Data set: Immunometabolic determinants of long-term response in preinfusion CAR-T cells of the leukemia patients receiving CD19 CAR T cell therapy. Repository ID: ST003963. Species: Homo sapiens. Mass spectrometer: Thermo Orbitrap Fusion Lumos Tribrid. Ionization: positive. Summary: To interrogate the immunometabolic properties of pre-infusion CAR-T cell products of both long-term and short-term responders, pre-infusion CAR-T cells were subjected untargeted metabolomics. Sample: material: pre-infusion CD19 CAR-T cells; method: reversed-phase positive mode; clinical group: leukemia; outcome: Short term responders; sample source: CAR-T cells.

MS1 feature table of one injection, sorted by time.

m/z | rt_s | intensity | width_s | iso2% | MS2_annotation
118.0862 | 141 | 1.9e6 | 7 | - |
131.1178 | 145 | 2.2e6 | 9 | - | C6H15N2O+
118.0862 | 146 | 1.9e6 | 11 | - |
130.0498 | 147 | 2.7e6 | 7 | - |
118.0862 | 157 | 1.9e6 | 8 | - |
136.0617 | 159 | 6.7e6 | 46 | - | C5H6N5+
131.1178 | 159 | 2.5e6 | 80 | - | C6H15N2O+
104.0421 | 162 | 2.1e6 | 5 | - |
105.0484 | 162 | 2.0e6 | 7 | - |
283.0577 | 163 | 2.2e6 | 9 | - |
225.0606 | 167 | 1.8e6 | 133 | - |
298.0828 | 168 | 1.7e6 | 131 | - |
118.0862 | 173 | 1.8e6 | 10 | - |
118.0862 | 176 | 1.9e6 | 4 | - |
307.0834 | 182 | 2.3e6 | 8 | - |
118.0862 | 183 | 1.9e6 | 8 | - |
132.1018 | 188 | 1.8e6 | 5 | - |
118.0862 | 188 | 1.8e6 | 6 | - |
132.1018 | 190 | 1.9e6 | 2 | - |
188.0918 | 194 | 6.2e7 | 8 | 1 | C8H14NO4+
210.0737 | 194 | 6.6e6 | 8 | - |
397.1581 | 194 | 3.0e6 | 5 | - | C16H26N2NaO8+
152.0707 | 194 | 1.8e6 | 8 | - | C8H10NO2+
170.0811 | 195 | 9.8e6 | 8 | - | C8H12NO3+
375.1759 | 195 | 3.9e6 | 5 | 3 |
136.0617 | 202 | 5.8e6 | 14 | - | C5H6N5+
118.0862 | 202 | 1.7e6 | 6 | - |
132.1019 | 206 | 3.1e6 | 8 | - | C6H14NO2+
118.0862 | 206 | 2.0e6 | 12 | - |
355.0701 | 212 | 2.4e7 | 181 | - |
357.0673 | 212 | 4.2e6 | 181 | - |
371.1013 | 212 | 7.1e7 | 181 | - |
223.0637 | 212 | 1.7e7 | 133 | - |
373.0986 | 212 | 1.3e7 | 181 | - |
297.0826 | 212 | 8.7e6 | 133 | - |
224.0634 | 212 | 2.3e6 | 133 | - |
136.0617 | 216 | 5.6e6 | 2 | - | C5H6N5+
307.0834 | 218 | 2.2e6 | 7 | - |
124.0523 | 221 | 3.0e6 | 153 | - |
118.0862 | 223 | 2.1e6 | 27 | - |
136.0617 | 227 | 5.8e6 | 60 | - | Adenine, C5H5N5 [M+H]+
373.0807 | 227 | 1.7e6 | 181 | - |
356.0705 | 230 | 7.3e6 | 181 | - |
372.1018 | 231 | 2.5e7 | 181 | - |
123.0553 | 233 | 2.5e6 | 11 | - |
445.1201 | 233 | 2.2e6 | 184 | - |
374.0988 | 234 | 3.2e6 | 181 | - |
299.0618 | 236 | 5.9e6 | 133 | 13 |
281.0510 | 236 | 2.9e6 | 133 | - |
225.0430 | 236 | 2.4e6 | 133 | - |
137.0457 | 239 | 3.2e7 | 3 | - | C5H5N4O+
269.0881 | 239 | 4.7e6 | 3 | - |
268.1041 | 239 | 4.1e6 | 3 | - |
291.0701 | 239 | 4.1e6 | 4 | - |
152.0567 | 239 | 4.0e6 | 3 | 4 | C5H6N5O+
284.0990 | 239 | 2.7e6 | 3 | - |
194.1176 | 239 | 2.2e6 | 3 | - |
158.9613 | 239 | 2.1e6 | 22 | - |
559.1506 | 239 | 2.0e6 | 2 | - | C20H24N8NaO10+
167.1630 | 240 | 3.8e7 | 4 | 1 |
380.1121 | 240 | 1.7e6 | 3 | - |
218.1387 | 242 | 2.3e6 | 4 | - |
113.9636 | 243 | 1.8e6 | 7 | - |
158.0028 | 243 | 1.9e6 | 11 | - |
178.1227 | 245 | 3.3e6 | 5 | - | C11H16NO+
123.0995 | 245 | 8.6e6 | 5 | - |
122.0964 | 246 | 9.5e7 | 5 | - | C8H12N+
123.0551 | 246 | 2.1e6 | 5 | - |
131.1178 | 250 | 1.9e6 | 6 | - | C6H15N2O+
121.0841 | 251 | 2.1e8 | 2 | - |
167.0896 | 251 | 1.5e8 | 2 | - |
104.0575 | 252 | 1.4e7 | 3 | - |
119.0686 | 252 | 5.0e6 | 2 | 6 |
118.0652 | 252 | 2.9e6 | 2 | - |
120.0810 | 252 | 2.8e6 | 3 | - |
132.0524 | 253 | 3.5e6 | 3 | - |
150.0631 | 253 | 2.9e6 | 3 | - |
167.0899 | 253 | 3.2e8 | 2 | - |
166.0869 | 253 | 4.6e6 | 3 | - | C9H12NO2+
159.1128 | 255 | 2.2e6 | 228 | - | C7H15N2O2+
195.1227 | 255 | 2.0e6 | 3 | 4 |
131.1178 | 257 | 2.2e6 | 32 | - | C6H15N2O+
712.3632 | 259 | 4.9e6 | 3 | - |
712.0770 | 259 | 3.7e6 | 3 | - |
830.7555 | 259 | 3.3e6 | 3 | - |
712.5064 | 259 | 3.2e6 | 3 | - |
830.5883 | 259 | 2.8e6 | 3 | - |
623.3186 | 259 | 2.1e6 | 3 | - |
623.4439 | 259 | 1.6e6 | 3 | - |
712.2202 | 259 | 4.5e6 | 3 | - |
712.6497 | 259 | 1.9e6 | 3 | - |
621.5698 | 265 | 8.9e6 | 3 | - |
993.3050 | 265 | 5.5e6 | 3 | - |
993.9064 | 265 | 5.4e6 | 3 | - |
828.7579 | 265 | 4.5e6 | 3 | - |
994.1071 | 265 | 2.9e6 | 3 | - |
709.9354 | 266 | 2.4e7 | 3 | - |
710.0784 | 266 | 2.2e7 | 3 | - |
710.2215 | 266 | 1.7e7 | 3 | - |
709.7925 | 266 | 1.7e7 | 3 | - |
